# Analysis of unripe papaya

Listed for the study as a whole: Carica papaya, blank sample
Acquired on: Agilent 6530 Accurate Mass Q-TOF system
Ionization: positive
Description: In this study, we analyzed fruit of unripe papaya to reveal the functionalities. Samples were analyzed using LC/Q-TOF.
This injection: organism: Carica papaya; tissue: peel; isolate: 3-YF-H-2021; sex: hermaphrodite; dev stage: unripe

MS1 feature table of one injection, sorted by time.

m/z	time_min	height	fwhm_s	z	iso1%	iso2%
438.376	33.97	1.8e3	27	-	-	-
361.221	33.98	2.3e3	6	-	-	-
330.162	33.98	1.7e3	4	-	-	-
193.143	33.98	1.5e3	45	-	-	-
139.002	33.98	1.3e3	4	-	-	-
616.463	33.99	1.8e3	85	-	-	-
291.250	33.99	1.3e3	4	-	-	-
308.278	34.01	1.5e3	21	-	-	-
419.313	34.01	2.0e3	3	-	-	-
102.084	34.01	1.3e3	2	-	-	-
158.964	34.01	1.3e3	3	-	-	-
364.316	34.02	1.4e3	2	-	-	-
289.236	34.03	1.7e3	4	-	-	-
391.283	34.03	1.4e3	5	-	-	-
228.228	34.05	2.5e3	2	-	-	-
274.273	34.05	1.9e3	20	-	-	-
694.142	34.06	1.7e3	16	-	-	-
335.278	34.06	1.3e3	8	-	-	-
124.087	34.07	1.2e3	9	-	-	-
304.297	34.08	1.4e3	14	-	-	-
158.155	34.08	1.2e3	2	-	-	-
419.316	34.09	2.5e3	31	1	33	-
341.267	34.09	1.9e3	8	-	-	-
320.289	34.09	1.3e3	8	-	-	-
364.327	34.09	1.2e3	2	-	-	-
163.130	34.09	1.7e3	19	-	-	-
391.289	34.09	1.2e3	3	-	-	-
924.014	34.10	2.3e3	20	-	-	-
660.490	34.10	1.3e3	46	-	-	-
408.312	34.11	1.5e3	5	-	-	-
218.210	34.13	1.3e3	9	-	-	-
304.248	34.13	2.9e3	6	-	-	-
287.221	34.14	2.4e3	6	-	-	-
300.288	34.15	2.4e3	8	-	-	-
200.170	34.16	1.2e3	2	-	-	-
261.108	34.16	2.9e3	2	-	-	-
297.242	34.16	1.6e3	7	-	-	-
820.501	34.16	1.2e3	13	-	-	-
748.037	34.17	1.3e3	20	-	-	-
408.309	34.17	1.5e3	2	-	-	-
246.243	34.17	1.2e3	3	-	-	-
102.090	34.18	1.3e3	2	-	-	-
149.023	34.19	1.2e3	1	-	-	-
366.316	34.20	1.2e3	2	-	-	-
218.211	34.20	1.5e3	6	-	-	-
297.244	34.21	1.5e3	4	-	-	-
185.094	34.23	2.5e3	15	-	-	-
335.277	34.23	1.2e3	2	-	-	-
924.019	34.24	1.6e3	2	-	-	-
279.159	34.24	1.5e3	25	-	-	-
158.081	34.24	2.1e3	27	-	-	-
163.130	34.24	1.4e3	10	-	-	-
438.376	34.24	1.3e3	25	-	-	-
228.199	34.26	1.7e3	6	-	-	-
748.036	34.28	1.2e3	5	-	-	-
274.274	34.29	1.7e3	6	-	-	-
408.310	34.29	1.4e3	4	-	-	-
284.330	34.30	1.6e3	12	-	-	-
149.025	34.30	1.3e3	7	-	-	-
335.278	34.30	1.2e3	13	-	-	-
158.153	34.30	1.5e3	18	-	-	-
776.473	34.30	1.3e3	5	-	-	-
337.143	34.31	3.0e3	6	-	-	-
124.086	34.31	1.2e3	5	-	-	-
512.417	34.32	1.3e3	3	-	-	-
394.350	34.33	1.3e3	6	-	-	-
102.087	34.33	1.8e3	21	-	-	-
512.412	34.33	1.5e3	5	-	-	-
149.025	34.33	1.1e3	4	-	-	-
441.352	34.33	1.1e3	5	-	-	-
218.212	34.34	1.3e3	12	-	-	-
482.405	34.34	1.2e3	7	-	-	-
304.296	34.35	1.2e3	5	-	-	-
228.194	34.36	1.5e3	2	-	-	-
748.039	34.36	1.3e3	6	-	-	-
163.133	34.36	1.4e3	5	-	-	-
388.390	34.37	1.2e3	4	-	-	-
279.163	34.37	1.1e3	2	-	-	-
274.273	34.37	2.0e3	6	-	-	-
468.388	34.37	2.0e3	14	-	-	-
394.348	34.38	1.3e3	9	-	-	-
291.251	34.38	1.2e3	15	-	-	-
424.359	34.38	2.0e3	4	-	-	-
427.369	34.40	1.4e3	1	-	-	-
185.096	34.41	2.4e3	9	-	-	-
114.091	34.43	2.0e3	11	-	-	-
408.309	34.43	1.6e3	12	-	-	-
336.307	34.44	2.0e3	6	-	-	-
163.130	34.44	1.6e3	29	-	-	-
228.199	34.45	1.7e3	3	-	-	-
275.261	34.45	1.7e3	10	-	-	-
130.159	34.47	3.1e3	198	-	-	-
228.194	34.47	1.3e3	1	-	-	-
115.082	34.47	1.2e3	3	-	-	-
425.220	34.47	1.4e3	3	-	-	-
279.162	34.48	1.3e3	4	-	-	-
103.956	34.50	1.4e3	56	-	-	-
424.361	34.50	2.0e3	11	-	-	-
228.196	34.51	1.8e3	5	-	-	-
149.025	34.51	1.2e3	3	-	-	-
